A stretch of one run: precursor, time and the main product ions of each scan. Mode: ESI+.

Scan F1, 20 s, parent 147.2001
77.8792 12
91.0863 14
100.0928 15
102.0956 14
104.0650 10
105.0701 11
105.9674 16
110.1014 12
110.9780 13
111.1053 14
112.0243 14
114.0382 15
117.0452 13
120.1084 85
122.0817 13
124.1099 37
127.0393 23
129.0555 15
129.1144 100
130.0140 14
130.0467 24
130.1168 14
131.0181 13
138.1160 70
139.1225 21
140.1241 15
141.1364 26
142.1219 31

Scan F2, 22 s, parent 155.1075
98.9890 62
108.0690 80
110.0149 95
110.0346 57
110.0712 65
110.9771 92
111.0094 69
112.0285 35
116.0807 25
119.0192 98
120.0217 78
125.1322 78
132.0267 100
141.0277 28
153.0702 32

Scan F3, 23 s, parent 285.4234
106.0452 65
110.0701 70
115.0731 67
117.0215 83
126.8587 67
147.1634 37
149.1324 52
154.0120 35
165.8981 73
166.0647 73
180.9082 67
181.1037 55
187.1814 100
194.9898 63
219.0159 45
225.0225 57
225.0732 53
225.1031 92
235.0839 75
242.0453 63
242.9217 52
243.9711 48
245.1878 77
249.2424 82
252.9408 85
267.0338 42
283.1086 60
283.2610 53

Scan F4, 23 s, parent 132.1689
80.8894 37
87.1031 25
95.0752 61
112.0138 9
113.9660 43
114.0297 12
115.0369 37
116.0722 100
116.1151 39
130.0493 34

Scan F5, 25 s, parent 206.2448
103.0567 37
128.9458 100
145.9303 49
171.9652 47
173.9356 8
186.9557 48
187.0645 56
191.1360 37

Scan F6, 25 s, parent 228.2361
97.9683 77
104.0184 35
122.0312 77
123.0444 87
126.1002 69
128.9470 94
136.9486 83
140.9664 69
141.9603 75
153.8394 67
155.2022 35
157.9859 79
158.9654 85
160.1869 73
171.9808 73
177.0486 100
178.0535 92
183.0854 73
183.1312 83
184.9776 63
186.9557 63
186.9942 100
188.9990 42
191.0700 63
199.0396 46
208.0093 96
209.0609 79
211.1115 90

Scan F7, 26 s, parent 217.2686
101.0587 87
122.9451 71
139.0734 71
153.1664 31
175.0606 75
188.1465 100
188.9580 18
196.9873 89
198.9526 58
213.8146 51
215.0179 58
215.1346 73

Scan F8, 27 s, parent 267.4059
128.9831 75
147.0789 46
155.0459 84
155.0830 56
156.9745 82
157.0218 77
194.0129 100
220.0211 37
227.0357 88
246.8606 84
265.1285 58
265.2678 93

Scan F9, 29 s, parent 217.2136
121.0397 64
125.0967 64
174.9973 100
181.0555 66
183.0987 71
196.9397 52
201.9329 89
215.0878 64
215.1082 64
215.1432 79

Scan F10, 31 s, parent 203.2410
75.8747 74
120.0260 71
128.9537 58
130.0043 55
141.0206 74
151.0728 85
154.9592 48
158.0608 100
161.0265 55
186.0452 50
186.9609 56

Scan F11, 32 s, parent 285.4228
135.9537 9
157.0593 34
158.0934 53
160.1113 23
172.8664 34
184.0126 46
195.1260 67
202.1818 60
206.8971 50
210.9523 47
215.1928 51
223.2144 100
227.1048 59
227.1948 40
228.1194 60
236.9548 59
247.2329 56
251.1371 59
265.2485 51
267.1542 13
277.0465 39
281.9732 30
283.1447 71
283.2577 40

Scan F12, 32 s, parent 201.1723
96.9350 36
110.9570 28
113.1157 6
130.9999 32
137.0253 31
143.9945 35
146.9728 25
154.9667 14
158.9583 100
159.0129 42
159.9653 35
164.9819 36
182.9749 36
183.0072 44
199.1714 14

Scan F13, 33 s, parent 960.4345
173.0993 11
315.1877 44
445.1665 73
449.8387 47
449.8810 62
679.0218 73
698.1684 55
744.7241 60
812.5012 89
819.3558 84
833.8005 69
843.9609 65
864.8407 51
868.8538 44
890.5480 69
892.5918 100
919.5920 62
947.9868 60
957.9932 65

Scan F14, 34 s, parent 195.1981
89.8975 87
110.9737 100
133.0851 77
172.8873 97

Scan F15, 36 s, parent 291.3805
100.9346 30
102.0891 47
116.1064 45
140.1076 38
141.1316 49
142.0811 65
154.1948 25
155.0558 34
157.0842 30
158.1151 16
160.1350 100
160.1616 40
216.9682 61
248.9660 27
264.0863 62
273.0041 24
273.2191 42
276.1292 32
289.2094 39

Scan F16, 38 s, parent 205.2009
79.0672 10
91.0559 8
112.9529 7
115.0508 9
117.0560 6
118.0662 17
119.0688 7
124.0130 8
128.9398 9
128.9877 11
132.0784 9
142.0598 8
143.0220 8
143.0719 8
144.0733 8
145.9243 7
145.9975 8
146.0606 10
147.0579 8
171.9651 9
176.0280 8
186.8740 7
186.9565 13
188.0694 100
189.0734 13
190.0727 7
203.0854 5
203.1421 5

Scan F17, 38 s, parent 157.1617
110.0701 56
112.0327 100
113.0565 53
115.9350 58
116.9783 55
139.1085 70

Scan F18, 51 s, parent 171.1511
80.3747 11
97.5235 98
98.8069 100
109.0786 28
125.5086 9
155.9689 64

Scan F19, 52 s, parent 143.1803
83.0346 48
84.9639 45
97.1014 28
97.9657 32
103.0161 37
103.9512 14
107.0906 38
108.0875 41
120.0564 34
123.0420 32
124.0815 25
125.0930 100
125.9895 34
126.1000 35
127.1119 37
138.0542 39

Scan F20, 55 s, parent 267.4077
131.0181 98
134.9416 87
149.1250 72
151.0215 63
176.0226 85
178.0136 83
185.9827 85
186.9228 76
188.0672 30
195.0314 100
210.0775 52
210.2188 57
211.2066 65
220.9607 67
222.9587 100
231.0166 56
244.0674 57
244.9635 56
245.1815 78
248.9534 74
265.1544 43
265.2517 46

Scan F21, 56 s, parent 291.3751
98.1021 15
107.0887 15
109.9344 18
132.9520 17
160.1352 100
160.8826 16
171.9989 15
203.1051 17
229.0941 19
231.1376 18
234.9100 14
253.1877 19
273.2145 24
274.1396 14
274.2120 23
289.2026 22

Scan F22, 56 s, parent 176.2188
117.0689 94
134.9971 44
149.0133 63
156.0982 70
157.9983 98
158.9587 70
159.0128 100

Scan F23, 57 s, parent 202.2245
144.0756 27
157.9933 22
182.9613 23
184.9584 17
188.0694 100

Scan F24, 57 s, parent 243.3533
116.8924 28
118.1348 17
130.9657 47
136.9228 45
149.1348 63
156.0186 44
160.9633 54
166.1621 57
176.9187 39
183.0996 100
184.1313 14
184.9990 43
195.1426 53
207.1003 49

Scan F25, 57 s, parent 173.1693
106.0349 100
112.0242 68
113.0607 95
113.0797 55
115.0390 54
126.0018 50
130.0133 100
130.1200 66
131.9993 79
133.0093 98
134.9393 61
141.0914 80
146.0383 66
146.1176 73
153.0332 61
155.1004 64
158.0007 64
163.9712 89
171.0633 79

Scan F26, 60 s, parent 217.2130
130.9976 59
174.9499 98
174.9999 71
198.0862 65
200.9727 16
207.0374 84
215.0907 100

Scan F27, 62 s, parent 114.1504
94.8832 83
94.9549 44
97.0310 100
110.9738 92

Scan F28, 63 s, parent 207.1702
118.0743 17
120.1504 16
144.0781 18
145.0805 17
146.0596 22
160.0735 11
160.9963 29
185.9883 30
188.0695 100
189.0711 32
205.0980 15

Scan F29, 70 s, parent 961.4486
142.0479 79
143.9323 13
351.2495 66
548.8255 62
568.9675 60
586.3607 19
613.8457 23
629.9774 51
726.9550 74
739.7255 72
768.9400 100
860.8013 70
871.9468 60
881.0306 66
883.7732 28

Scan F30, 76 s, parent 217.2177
113.9594 79
118.1434 15
147.1102 44
155.9142 33
175.9935 100
176.8815 64
201.0120 87

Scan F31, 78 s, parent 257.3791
100.9305 64
100.9905 80
130.9975 26
135.1173 70
149.1299 62
167.1742 30
192.9998 39
195.9105 100
198.0076 64
219.0364 54
255.2338 70

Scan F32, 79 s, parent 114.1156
95.0577 100
110.9715 94

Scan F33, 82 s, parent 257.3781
103.0747 75
112.9866 62
135.0780 71
163.1467 58
167.9133 77
195.0564 83
210.0140 54
211.9041 100
212.0113 94
224.0385 67
234.0386 62
237.9174 81
239.1159 48

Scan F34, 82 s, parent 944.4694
244.2694 10
543.8954 27
856.6089 98
856.7895 57
861.1867 100
873.7809 22
905.8613 49
925.9319 100

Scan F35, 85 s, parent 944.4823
256.1120 65
337.0826 57
442.3034 90
533.0173 82
630.1923 47
682.9833 100
717.9539 98
748.1376 71
752.8036 75
779.8094 65
792.7538 88
802.1882 63
823.9182 47
836.8019 57
839.4806 63
840.0053 84
855.7474 100
856.8245 35
873.9340 49
878.3277 69
883.9211 73
921.3422 78

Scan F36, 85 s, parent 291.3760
96.0807 77
102.0953 47
115.9606 53
119.0470 79
124.1126 45
142.1261 61
147.1199 83
160.1353 67
161.1325 47
165.0508 62
195.0147 58
198.9383 47
207.9774 59
226.8768 42
227.9210 67
237.0649 64
245.1036 39
249.8301 45
250.9604 52
254.0812 68
273.2191 100
275.2146 68
289.1146 64
289.2108 70

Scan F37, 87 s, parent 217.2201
98.9830 81
128.9785 12
130.9953 78
142.9882 61
146.9993 100
156.9794 86
174.9894 68
176.9689 86
184.9990 66
207.1317 97
208.8995 44
215.0818 92

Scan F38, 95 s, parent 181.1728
97.9706 56
118.8561 24
120.0805 25
139.9640 19
141.9573 100
142.9553 21
152.0183 23
163.0146 23

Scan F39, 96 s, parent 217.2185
93.0469 89
111.1498 25
115.9755 41
121.9827 54
131.0157 70
139.9144 57
145.0156 65
146.9847 21
162.9078 52
169.9719 62
174.9865 71
175.0049 98
176.0066 81
177.0006 75
182.1225 51
183.1039 73
184.0070 57
192.9970 100
198.7923 67
199.0112 51
201.0091 65
207.1316 94
215.2510 51

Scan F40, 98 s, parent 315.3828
74.9744 10
130.9861 100
214.9212 73
221.0256 75
223.0922 81
238.8542 79
254.8968 65
257.1318 33
257.1765 67
262.9749 81
293.8908 62

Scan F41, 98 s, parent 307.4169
150.9822 45
173.0258 52
188.9248 44
194.9646 50
221.0256 9
244.9819 35
245.0318 50
258.8673 31
259.8607 47
269.1643 44
272.8691 35
290.8831 17
305.1511 100

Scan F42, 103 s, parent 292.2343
89.1014 36
100.0769 52
119.0514 61
121.0221 45
123.0399 59
124.0440 39
136.0720 15
139.0406 66
147.0480 60
147.9635 44
148.1741 36
151.0753 56
160.1327 98
161.0568 34
162.0913 66
177.2285 34
197.9826 50
207.0202 67
207.0677 70
230.8897 56
234.9040 55
244.0641 64
273.2129 100
290.2153 49

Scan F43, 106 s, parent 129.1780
110.0053 58
110.9129 85
111.0198 49
111.0921 68
112.0052 100
113.9637 56
120.0216 85
121.0133 64
127.0402 64

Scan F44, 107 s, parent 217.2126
102.9070 86
125.9949 78
128.9829 62
130.0994 46
144.0778 52
155.1399 76
176.9290 11
181.1168 22
183.1092 63
184.8987 100
186.9416 60
190.1163 43
192.9582 63
195.0757 19
198.1839 60
199.1290 84
201.9807 71
203.9707 70
208.1350 92
211.0185 70
211.0503 89
215.1166 59

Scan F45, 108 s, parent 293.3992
102.8646 47
123.0417 48
127.0424 9
133.0688 44
139.0363 78
140.1027 55
157.9635 29
160.1300 98
160.1588 28
161.1298 38
168.9513 37
183.9124 53
186.9308 46
193.1462 47
222.9614 34
232.9954 41
234.9616 42
237.0670 46
254.8745 37
272.8887 43
273.2164 78
274.2347 38
275.0426 33
287.0204 27
291.0785 100

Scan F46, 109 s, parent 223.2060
95.8605 52
141.9562 100
156.0012 52
159.9626 51
162.1216 63
183.9639 51
186.9826 67
189.1629 39
191.0257 42
196.9255 32
200.9697 43

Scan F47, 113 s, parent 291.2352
95.0480 21
119.0428 25
121.1054 29
123.0420 23
128.1056 24
139.0397 64
142.1263 23
144.0996 19
147.0452 21
148.0458 23
156.8898 21
160.0307 21
160.1313 100
161.0846 20
165.0566 20
167.9599 24
181.0555 21
205.0837 21
207.0632 34
216.9918 22
230.0560 19
250.0725 20
268.7111 25
273.2144 22
274.2168 24
274.2616 23
275.9217 19
289.1317 21

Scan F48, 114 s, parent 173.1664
104.9845 86
130.0043 70
130.9043 41
134.9856 50
139.9923 95
146.9946 71
151.9326 86
152.0577 100
155.1027 70
156.0187 66
158.0040 89

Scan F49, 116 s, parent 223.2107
112.9761 96
120.9128 71
141.9587 81
150.0865 63
167.0663 100
204.0791 87
205.1037 25
221.0762 23

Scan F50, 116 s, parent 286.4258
129.0329 98
169.0473 80
172.1399 86
179.0957 78
183.2118 65
193.9853 59
194.0047 100
224.0923 78
225.1107 90
226.9339 53
240.0554 76
242.9524 84
244.9356 73
245.9425 90
249.0760 88
269.1549 37
270.2038 71

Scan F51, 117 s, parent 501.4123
127.0043 83
146.9172 12
207.8998 83
225.1029 63
255.1098 88
290.7679 65
306.9004 10
318.9998 100
323.2108 19
324.1415 62
333.7517 77
350.9362 71
354.9659 71
374.1810 33
417.8073 10
429.0670 42
443.8655 37

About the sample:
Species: Homo sapiens
MS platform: maXis
Sample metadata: method: electrospray ionization (positive), C18 reverse phase, maXis Impact; clinical group: healthy; material: skin swab; extract: ethanol-water (1:1)
Study: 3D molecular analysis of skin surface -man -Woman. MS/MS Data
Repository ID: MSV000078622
